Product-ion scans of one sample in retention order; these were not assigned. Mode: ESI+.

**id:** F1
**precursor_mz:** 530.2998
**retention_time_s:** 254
mz | I
----- | -----
116.0704 | 490
117.0063 | 256
148.0596 | 302
155.0800 | 337
182.0059 | 175
193.0426 | 240
201.1326 | 175
209.7620 | 217
215.1430 | 311
229.1593 | 999
231.0465 | 191
244.1310 | 321
250.1188 | 182
251.1440 | 221
253.0454 | 175
262.1360 | 198
271.1281 | 331
273.1264 | 201
274.1426 | 243
278.1487 | 195
283.1044 | 295
287.1390 | 191
299.1375 | 574
325.1826 | 175
334.1215 | 198
376.2474 | 211
383.2426 | 237
399.2132 | 178
403.1469 | 185
407.0682 | 188
424.2283 | 191
485.2692 | 191
493.2828 | 188
527.2419 | 182
528.2740 | 208
530.2932 | 869

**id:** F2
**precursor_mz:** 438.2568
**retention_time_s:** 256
mz | I
----- | -----
116.0475 | 270
116.0736 | 999
120.0850 | 576
123.1209 | 233
161.1071 | 280
167.1257 | 233
183.0808 | 248
183.1240 | 233
183.1489 | 433
190.0466 | 270
192.1257 | 233
193.0949 | 275
196.0557 | 238
200.0583 | 349
211.1451 | 354
212.1540 | 259
227.1069 | 227
229.1212 | 280
229.1591 | 354
234.1325 | 270
244.1235 | 344
245.1117 | 360
252.0749 | 275
258.1171 | 291
258.1770 | 317
263.1508 | 217
271.0965 | 248
272.2035 | 275
290.1581 | 227
293.1908 | 322
294.1776 | 396
312.2011 | 285
326.2109 | 275
342.1637 | 264
382.1960 | 333
389.1717 | 217

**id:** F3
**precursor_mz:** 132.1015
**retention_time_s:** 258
mz | I
----- | -----
86.0966 | 451
132.1017 | 999

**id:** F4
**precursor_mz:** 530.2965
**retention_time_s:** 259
mz | I
----- | -----
97.0260 | 81
103.0743 | 81
116.0551 | 84
116.0756 | 135
118.0881 | 164
120.0803 | 81
146.0629 | 105
155.0800 | 152
173.1290 | 91
183.1066 | 108
183.1490 | 81
185.1748 | 109
207.0675 | 102
213.1574 | 86
217.1168 | 97
228.1116 | 141
229.1045 | 166
229.1570 | 999
230.1208 | 141
230.1628 | 214
233.1310 | 88
240.1339 | 77
241.0334 | 97
254.0868 | 78
264.1516 | 98
294.1347 | 91
302.1385 | 105
326.2092 | 109
330.1393 | 88
338.2145 | 95
354.0588 | 81
366.2031 | 114
384.2492 | 78
386.1588 | 92
527.3765 | 81
528.2811 | 109

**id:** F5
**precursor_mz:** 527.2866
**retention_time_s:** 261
mz | I
----- | -----
116.0242 | 47
116.0677 | 132
130.0673 | 48
140.1425 | 59
169.1358 | 60
171.1507 | 63
172.0712 | 59
183.1527 | 65
200.0705 | 999
201.0752 | 92
209.1599 | 67
225.2015 | 54
227.1719 | 47
229.0860 | 71
229.1567 | 279
230.1588 | 154
231.1205 | 47
249.1615 | 47
271.1412 | 141
273.1353 | 48
276.0585 | 55
288.0820 | 52
297.1434 | 48
299.1389 | 651
300.1421 | 246
316.1116 | 54
321.1587 | 48
328.1737 | 47
341.1729 | 46
349.6737 | 60
355.1501 | 44
355.2128 | 58
407.2869 | 60
410.2311 | 47
412.1761 | 45
525.2296 | 54

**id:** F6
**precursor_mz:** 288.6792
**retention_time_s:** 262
mz | I
----- | -----
101.9265 | 66
110.0693 | 227
116.0734 | 999
122.0814 | 161
144.0460 | 260
168.9782 | 88
178.1360 | 128
217.0773 | 102
223.1557 | 432
234.1288 | 161
235.0705 | 176
246.0505 | 110
246.2149 | 220
247.0507 | 183
251.1503 | 344
273.0753 | 165
287.1319 | 168

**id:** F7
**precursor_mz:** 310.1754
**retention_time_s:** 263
mz | I
----- | -----
104.0545 | 112
148.1184 | 114
192.0783 | 148
193.0988 | 299
211.1468 | 148
217.1350 | 88
227.1073 | 127
233.1504 | 135
240.1514 | 156
244.1654 | 104
255.1894 | 133
256.1476 | 73
264.1139 | 88
264.1707 | 65
274.1873 | 107
291.1943 | 156
308.2171 | 104
310.1724 | 999

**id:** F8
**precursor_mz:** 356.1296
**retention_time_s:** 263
mz | I
----- | -----
99.9861 | 165
116.0768 | 238
153.0282 | 209
155.0603 | 227
158.1207 | 201
185.8545 | 55
195.0565 | 62
211.0839 | 300
213.0664 | 176
230.1574 | 44
240.0705 | 165
242.0686 | 201
247.1120 | 176
252.1138 | 999
253.1156 | 161
264.1143 | 260
267.0065 | 48
274.1481 | 256
280.1435 | 143
292.1125 | 329
295.1985 | 150
308.1125 | 234
308.1398 | 146
309.0669 | 165
309.0953 | 113
310.0988 | 99
310.1279 | 318
310.2201 | 113
313.8197 | 81
330.1882 | 113
336.6718 | 275
338.0708 | 146
338.1109 | 337
339.0684 | 154
354.1175 | 168

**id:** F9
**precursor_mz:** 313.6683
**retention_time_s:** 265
mz | I
----- | -----
86.0934 | 165
87.1012 | 122
103.0495 | 127
116.0711 | 858
118.0802 | 120
131.1466 | 42
172.0746 | 150
177.0769 | 108
183.1207 | 92
183.1587 | 139
188.0500 | 101
189.0325 | 118
195.1217 | 179
197.0916 | 134
201.1651 | 122
205.0792 | 120
206.0524 | 317
207.0709 | 125
211.1542 | 82
213.1055 | 162
217.0577 | 89
229.1568 | 125
231.0757 | 99
231.1307 | 289
241.2034 | 132
273.1332 | 999
274.1310 | 205
275.0316 | 101
275.1447 | 96
289.0993 | 49
296.2178 | 101
301.0991 | 68
301.1328 | 531
302.1416 | 106
303.1257 | 110
305.0752 | 132

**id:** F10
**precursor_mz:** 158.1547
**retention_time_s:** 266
mz | I
----- | -----
120.2273 | 75
158.1536 | 999

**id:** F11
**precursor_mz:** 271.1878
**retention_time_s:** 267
mz | I
----- | -----
110.0696 | 114
170.8768 | 119
225.0381 | 87
226.8212 | 40
271.1870 | 999

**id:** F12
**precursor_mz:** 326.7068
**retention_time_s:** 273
mz | I
----- | -----
86.0907 | 240
104.0608 | 196
139.0034 | 67
147.0764 | 314
156.1415 | 96
159.0680 | 118
169.1317 | 111
172.1384 | 259
175.0372 | 181
190.0097 | 67
195.0867 | 192
195.1233 | 111
211.0411 | 259
213.1587 | 233
244.0724 | 100
244.1276 | 999
253.0429 | 148
265.0680 | 130
267.2727 | 155
285.2776 | 389

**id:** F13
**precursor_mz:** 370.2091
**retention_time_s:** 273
mz | I
----- | -----
86.0973 | 43
132.1014 | 117
160.0386 | 46
165.0899 | 33
170.1064 | 41
172.0835 | 56
178.0602 | 233
179.0585 | 41
183.1484 | 80
184.0670 | 75
188.0476 | 65
206.0558 | 98
207.0642 | 34
209.1629 | 35
211.1485 | 55
217.0662 | 33
229.0733 | 36
229.1528 | 869
230.1569 | 148
257.0923 | 47
272.0327 | 48
273.1333 | 999
273.2296 | 39
274.1396 | 165
275.1416 | 41
301.0782 | 61
301.1263 | 772
302.1234 | 137
308.1874 | 52
309.2097 | 32
316.0892 | 32
322.0794 | 34
323.1339 | 45
365.0166 | 42
368.1399 | 34
368.2210 | 51

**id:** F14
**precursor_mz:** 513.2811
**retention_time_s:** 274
mz | I
----- | -----
106.0367 | 122
116.0728 | 231
136.0717 | 135
171.1562 | 80
174.1288 | 77
186.1246 | 75
194.1237 | 70
199.1426 | 98
205.1169 | 77
208.1071 | 80
219.0771 | 79
228.0899 | 73
229.1496 | 126
229.1944 | 77
244.1288 | 180
245.1104 | 999
246.1132 | 150
247.0993 | 142
255.1185 | 70
268.2497 | 103
308.1315 | 73
323.1675 | 73
324.1068 | 89
330.1423 | 75
330.2253 | 115
339.1513 | 72
342.1797 | 82
357.2122 | 75
358.1094 | 77
358.2012 | 77
446.7379 | 91
456.2776 | 238
495.1996 | 73
506.2668 | 93
510.2670 | 96
511.2482 | 73

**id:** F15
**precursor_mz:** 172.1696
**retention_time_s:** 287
mz | I
----- | -----
153.0859 | 74
172.1691 | 999

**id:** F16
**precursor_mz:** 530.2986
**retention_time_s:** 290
mz | I
----- | -----
116.0713 | 196
120.0656 | 202
128.0739 | 152
155.0834 | 205
162.0980 | 187
181.1223 | 92
187.1433 | 278
218.1213 | 164
227.0927 | 130
229.1531 | 999
230.1573 | 142
239.1794 | 161
245.1299 | 199
247.1350 | 180
255.1072 | 123
265.1024 | 130
283.1072 | 155
284.1309 | 155
290.1927 | 158
310.1392 | 177
315.9081 | 133
323.0323 | 98
326.0956 | 123
356.2299 | 155
357.2109 | 98
370.1686 | 117
385.1898 | 114
396.1840 | 158
414.7387 | 133
425.2476 | 126
426.2630 | 215
446.0101 | 104
492.1462 | 145
511.1098 | 139
527.3709 | 107
530.2964 | 939

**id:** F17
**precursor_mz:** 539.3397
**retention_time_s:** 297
mz | I
----- | -----
160.1040 | 87
171.0723 | 73
186.1249 | 93
187.1293 | 85
202.1632 | 65
205.0929 | 138
215.1349 | 999
216.1380 | 211
222.0859 | 45
228.1380 | 110
234.0755 | 122
245.0897 | 79
254.1452 | 97
264.1031 | 71
283.1382 | 65
286.1046 | 63
288.9873 | 81
298.1750 | 39
310.1774 | 89
316.1782 | 124
325.2169 | 61
340.1693 | 91
347.1431 | 47
360.1226 | 89
397.2310 | 57
397.8010 | 65
398.3575 | 37
415.0167 | 140
423.2617 | 97
427.2946 | 130
431.9415 | 73
457.2510 | 34
504.5351 | 79
537.5485 | 112
539.3426 | 89

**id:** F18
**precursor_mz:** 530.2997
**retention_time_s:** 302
mz | I
----- | -----
172.1140 | 166
191.1165 | 166
195.0397 | 97
205.0514 | 203
229.1535 | 999
230.1193 | 175
233.0968 | 157
244.1269 | 203
252.0001 | 309
295.1849 | 161
300.9042 | 83
302.2007 | 138
303.1362 | 138
314.0930 | 309
322.2265 | 152
322.9011 | 129
323.1400 | 87
340.1041 | 193
361.0946 | 175
368.1410 | 262
370.9917 | 212
375.2226 | 207
377.2391 | 184
393.0028 | 166
410.1994 | 239
442.3062 | 180
454.9436 | 120
485.2611 | 184
513.0599 | 170
528.2405 | 170

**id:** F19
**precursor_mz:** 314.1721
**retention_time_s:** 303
mz | I
----- | -----
120.0673 | 999
242.1068 | 592
243.0991 | 691
258.2017 | 247
289.1001 | 802
297.2709 | 506
312.1364 | 629
312.2732 | 308

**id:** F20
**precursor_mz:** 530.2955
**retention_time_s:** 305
mz | I
----- | -----
85.0785 | 208
133.0733 | 147
138.9070 | 98
147.0727 | 182
155.1159 | 52
175.1121 | 199
186.1092 | 243
191.1165 | 217
201.1048 | 188
204.1266 | 176
215.1424 | 121
229.1543 | 999
230.1581 | 136
233.0870 | 87
235.0602 | 110
271.2249 | 139
272.0934 | 136
284.1476 | 110
299.2083 | 90
308.1387 | 153
319.0779 | 107
319.2325 | 78
331.1667 | 191
333.0161 | 121
351.0113 | 113
442.6515 | 52
468.2921 | 127
511.1408 | 84
515.1666 | 90
528.2321 | 107
528.3850 | 130

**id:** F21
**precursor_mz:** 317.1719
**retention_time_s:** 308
mz | I
----- | -----
133.0927 | 130
142.0142 | 38
202.1147 | 101
240.2555 | 103
243.1288 | 128
253.1055 | 145
256.1630 | 73
271.0793 | 82
279.2002 | 76
296.8731 | 78
317.1762 | 999

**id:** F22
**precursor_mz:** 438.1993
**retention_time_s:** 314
mz | I
----- | -----
116.0742 | 221
211.1469 | 343
215.0187 | 122
285.2554 | 169
303.1481 | 127
304.1269 | 96
324.2279 | 141
325.1310 | 94
353.2205 | 109
372.1028 | 83
393.8497 | 47
402.1403 | 70
403.1329 | 60
418.1735 | 101
421.2627 | 91
436.2932 | 122
438.2039 | 999

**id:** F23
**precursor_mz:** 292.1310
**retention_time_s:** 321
mz | I
----- | -----
103.0557 | 703
125.0257 | 530
159.0115 | 432
183.0706 | 604
244.1007 | 752
246.1193 | 999
247.1386 | 814
264.2148 | 456
277.1575 | 802

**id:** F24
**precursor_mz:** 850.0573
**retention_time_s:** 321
mz | I
----- | -----
163.0361 | 61
166.0719 | 46
173.0848 | 58
173.9985 | 46
229.0929 | 46
229.1514 | 99
230.1077 | 110
236.9634 | 90
238.9585 | 62
247.9456 | 44
267.0058 | 62
319.1107 | 51
320.9403 | 91
328.9469 | 56
339.9241 | 78
358.9462 | 44
431.9456 | 79
440.2412 | 44
451.9553 | 47
452.9438 | 61
501.9741 | 55
523.9578 | 58
543.9496 | 56
560.3676 | 58
627.9852 | 43
637.3109 | 49
654.3458 | 67
655.3525 | 46
655.8647 | 53
675.9504 | 51
675.9887 | 61
807.9260 | 121
807.9981 | 999
809.0087 | 216
809.9848 | 51
850.0480 | 327

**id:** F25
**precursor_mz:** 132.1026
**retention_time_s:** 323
mz | I
----- | -----
86.0954 | 223
132.1014 | 999

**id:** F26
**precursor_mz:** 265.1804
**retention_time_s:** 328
mz | I
----- | -----
80.9481 | 129
157.1379 | 113
215.2256 | 52
219.2067 | 111
265.1787 | 999

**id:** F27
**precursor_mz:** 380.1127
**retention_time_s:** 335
mz | I
----- | -----
91.0535 | 440
102.0487 | 161
105.0347 | 102
112.0883 | 106
182.0790 | 112
195.0828 | 152
212.1040 | 123
227.1117 | 102
229.0933 | 85
235.1508 | 104
263.1323 | 104
274.0856 | 203
275.0987 | 222
286.1840 | 106
292.1761 | 36
296.8687 | 91
302.0952 | 78
303.0508 | 87
308.9365 | 74
313.0744 | 61
320.0881 | 95
326.1128 | 114
333.1913 | 63
334.0795 | 131
335.1224 | 110
345.1768 | 121
357.0739 | 127
360.1979 | 59
361.9103 | 116
362.0315 | 91
362.1029 | 999
363.0686 | 102
363.1014 | 379
364.1112 | 140
380.1092 | 377

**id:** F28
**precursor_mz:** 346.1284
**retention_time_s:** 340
mz | I
----- | -----
110.0664 | 191
116.0668 | 162
179.0834 | 162
186.0508 | 144
197.1326 | 106
212.0354 | 200
223.1542 | 88
226.0454 | 761
226.0910 | 159
226.8200 | 138
227.0481 | 476
227.7517 | 41
229.1582 | 144
240.0445 | 91
251.1451 | 120
268.0753 | 126
268.1004 | 479
292.2477 | 100
296.0965 | 153
302.1209 | 167
327.0609 | 120
327.1965 | 159
328.1219 | 999
329.1485 | 53
330.1651 | 144

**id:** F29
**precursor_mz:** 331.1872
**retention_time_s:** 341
mz | I
----- | -----
177.0387 | 179
255.1078 | 45
307.0048 | 71
311.1796 | 153
329.2440 | 123
331.1870 | 999

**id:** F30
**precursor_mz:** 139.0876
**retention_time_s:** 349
mz | I
----- | -----
81.0945 | 281
110.0760 | 749
121.0155 | 874
121.0769 | 999

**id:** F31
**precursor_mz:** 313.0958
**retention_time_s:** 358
mz | I
----- | -----
169.1383 | 250
187.1156 | 210
266.0830 | 193
267.0673 | 68
271.1402 | 64
287.9702 | 193
289.1125 | 298
289.1890 | 137
294.2393 | 113
295.0622 | 157
295.0817 | 314
296.0855 | 157
313.0999 | 999

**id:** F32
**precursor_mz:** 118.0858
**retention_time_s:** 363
mz | I
----- | -----
118.0612 | 134
118.0863 | 999
118.1198 | 114
118.2830 | 40

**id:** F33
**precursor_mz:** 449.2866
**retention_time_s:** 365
mz | I
----- | -----
129.1066 | 44
199.1761 | 45
203.0912 | 10
213.1661 | 30
229.1183 | 30
251.0856 | 30
251.8559 | 19
252.8988 | 29
255.1544 | 14
257.1949 | 41
270.1150 | 41
277.1717 | 25
286.1237 | 40
316.1817 | 15
329.1264 | 26
334.1920 | 48
357.2228 | 16
407.1187 | 29
415.2166 | 31
449.2890 | 999

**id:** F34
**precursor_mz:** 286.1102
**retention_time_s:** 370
mz | I
----- | -----
86.0109 | 63
140.1155 | 115
184.0345 | 98
245.1099 | 227
252.0679 | 87
268.0929 | 189
286.1101 | 999

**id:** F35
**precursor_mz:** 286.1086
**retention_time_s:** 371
mz | I
----- | -----
97.1033 | 180
183.0599 | 79
184.0180 | 125
190.1638 | 46
226.0506 | 178
239.0625 | 81
244.0807 | 130
245.1398 | 122
247.1097 | 74
267.1693 | 69
268.1039 | 107
283.1401 | 114
284.2987 | 231
286.1078 | 999

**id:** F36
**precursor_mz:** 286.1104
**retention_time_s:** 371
mz | I
----- | -----
95.0876 | 936
173.1052 | 765
173.1575 | 468
240.9148 | 577
245.1297 | 437
251.0376 | 780
257.0626 | 671
260.1677 | 296
262.1458 | 765
267.2259 | 343
284.2095 | 999

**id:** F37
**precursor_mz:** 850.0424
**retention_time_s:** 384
mz | I
----- | -----
215.8033 | 74
226.9944 | 60
255.9925 | 106
266.9914 | 91
291.9357 | 122
309.1330 | 76
311.1587 | 60
318.1158 | 60
359.9292 | 57
390.9284 | 68
400.8190 | 82
401.2496 | 71
436.9267 | 74
439.9894 | 89
481.2361 | 89
495.9812 | 100
503.9591 | 55
513.2982 | 85
543.9586 | 73
544.0862 | 97
545.0335 | 65
559.7310 | 55
563.9589 | 95
583.8568 | 63
583.9679 | 110
675.9632 | 131
675.9926 | 109
693.1753 | 82
728.8808 | 64
783.5541 | 60
786.9556 | 58
808.0059 | 999
808.9976 | 250
810.0173 | 67
831.0864 | 80
850.0473 | 555

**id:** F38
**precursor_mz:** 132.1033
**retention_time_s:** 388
mz | I
----- | -----
86.0986 | 288
132.1012 | 999

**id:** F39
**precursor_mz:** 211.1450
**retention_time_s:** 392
mz | I
----- | -----
86.0994 | 999
98.0634 | 587
156.1597 | 706

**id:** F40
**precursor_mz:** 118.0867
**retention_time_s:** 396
mz | I
----- | -----
76.9378 | 140
82.1101 | 34
118.0887 | 999

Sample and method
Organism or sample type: Staphylococcus capitis
Mass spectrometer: maXis
Study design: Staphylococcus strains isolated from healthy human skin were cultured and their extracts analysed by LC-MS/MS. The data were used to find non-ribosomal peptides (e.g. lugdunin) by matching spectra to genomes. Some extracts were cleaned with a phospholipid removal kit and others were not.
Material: bacterial culture supernatant extract
Medium: Tryptic Soy Broth
Extract: methanol
Setting: healthy human skin isolate
Study: Staphylococcus healthy skin isolates
Repository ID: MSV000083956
